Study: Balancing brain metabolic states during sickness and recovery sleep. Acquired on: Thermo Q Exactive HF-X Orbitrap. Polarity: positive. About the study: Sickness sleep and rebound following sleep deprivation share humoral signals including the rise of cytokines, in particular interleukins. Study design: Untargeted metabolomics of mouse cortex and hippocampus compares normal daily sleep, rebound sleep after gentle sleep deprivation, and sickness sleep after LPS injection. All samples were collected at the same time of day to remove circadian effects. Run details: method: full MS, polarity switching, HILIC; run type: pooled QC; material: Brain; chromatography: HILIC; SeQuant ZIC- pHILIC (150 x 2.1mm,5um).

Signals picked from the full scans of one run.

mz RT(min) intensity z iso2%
683.9662 10.53 3.8e5 - -
171.1127 10.55 3.5e6 - -
427.0948 10.55 1.6e6 1 -
422.0355 10.55 1.1e6 1 -
529.9720 10.55 7.7e5 1 15
871.0601 10.55 6.4e5 1 -
212.0701 10.55 4.9e5 - -
768.0667 10.55 4.8e5 1 -
365.0620 10.55 3.7e5 - -
453.0836 10.55 3.0e5 - -
302.0593 10.55 2.8e5 - -
91.0147 10.55 2.8e5 - -
522.0083 10.55 2.6e5 - -
386.0467 10.57 2.1e6 1 -
727.1224 10.57 1.4e6 1 -
540.0288 10.57 1.1e6 1 -
442.0421 10.57 5.4e5 - -
153.0600 10.57 3.7e5 - -
147.0764 10.59 3.0e6 - -
212.0897 10.59 5.3e5 - -
402.0207 10.59 2.7e5 - -
538.0828 10.61 5.2e5 - -
562.0106 10.61 2.9e5 - -
128.0706 10.64 2.7e5 - -
243.0739 10.66 1.5e6 - -
372.5445 10.66 4.5e5 - -
320.1084 10.66 2.8e5 - -
242.6418 10.68 1.6e6 2 -
744.0818 10.68 7.6e5 1 -
278.0633 10.70 3.3e6 1 -
283.0186 10.70 2.8e6 1 -
225.0157 10.70 1.9e6 1 -
127.0389 10.70 1.7e6 1 -
521.0662 10.70 1.1e6 1 -
207.0052 10.70 7.9e5 - -
298.9925 10.70 5.1e5 - -
339.0139 10.70 4.9e5 - -
234.0769 10.70 4.7e5 - -
109.0284 10.70 2.8e5 - -
478.9566 10.70 2.6e5 - -
543.0480 10.70 2.6e5 - -
205.1182 10.72 5.3e5 - -
458.9823 10.72 4.4e5 - -
375.1142 10.72 4.1e5 - -
236.9378 10.72 2.6e5 - -
437.0005 10.74 2.2e6 - -
343.0534 10.74 1.4e6 - -
205.0025 10.74 4.9e5 - -
360.1494 10.74 2.6e5 - -
263.0871 10.76 2.2e6 1 -
408.1608 10.76 2.0e6 1 -
88.0391 10.76 4.8e5 - -
404.0250 10.76 4.5e5 - -
254.9482 10.76 4.5e5 - -
212.1200 10.76 4.4e5 - -
156.9906 10.76 2.9e5 - -
84.0444 10.78 4.1e6 1 -
287.0871 10.78 1.8e6 - -
552.8442 10.78 1.6e6 - -
102.0549 10.78 1.4e6 - -
657.0253 10.78 9.0e5 - -
710.2197 10.78 8.3e5 - -
76.2730 10.78 7.1e5 - -
241.0816 10.78 6.0e5 - -
76.2737 10.78 5.3e5 - -
306.0947 10.78 5.0e5 - -
394.8911 10.78 4.5e5 - -
245.0767 10.78 3.6e5 - -
621.6939 10.78 3.4e5 - -
136.0393 10.78 2.6e5 - -
98.9841 10.79 4.0e6 - -
187.0002 10.79 8.9e5 - -
621.4434 10.79 8.4e5 - -
158.0448 10.79 6.5e5 - -
828.2556 10.79 3.8e5 - -
176.9890 10.81 4.5e6 - -
122.0964 10.81 4.4e5 - -
149.1172 10.81 3.7e5 - -
108.0807 10.81 3.7e5 - -
140.9946 10.81 2.8e5 - -
194.0191 10.83 2.6e6 - -
95.9963 10.83 1.5e6 - -
315.9414 10.83 1.0e6 - -
177.0135 10.83 9.3e5 - -
902.7959 10.83 6.5e5 - -
176.2879 10.83 6.2e5 - -
550.8681 10.85 5.7e6 1 -
195.0011 10.85 4.3e6 - -
415.9307 10.85 3.0e6 1 15
97.0049 10.85 7.0e5 - -
450.8790 10.85 6.8e5 - -
123.0402 10.85 5.9e5 - -
271.9601 10.85 5.3e5 - -
241.9644 10.85 3.3e5 - -
584.8186 10.85 3.0e5 - -
238.9458 10.85 2.8e5 - -
88.2322 10.87 6.0e6 - -
88.2331 10.87 4.3e6 - -
95.9966 10.87 2.0e6 - -
726.8312 10.87 2.0e6 1 -
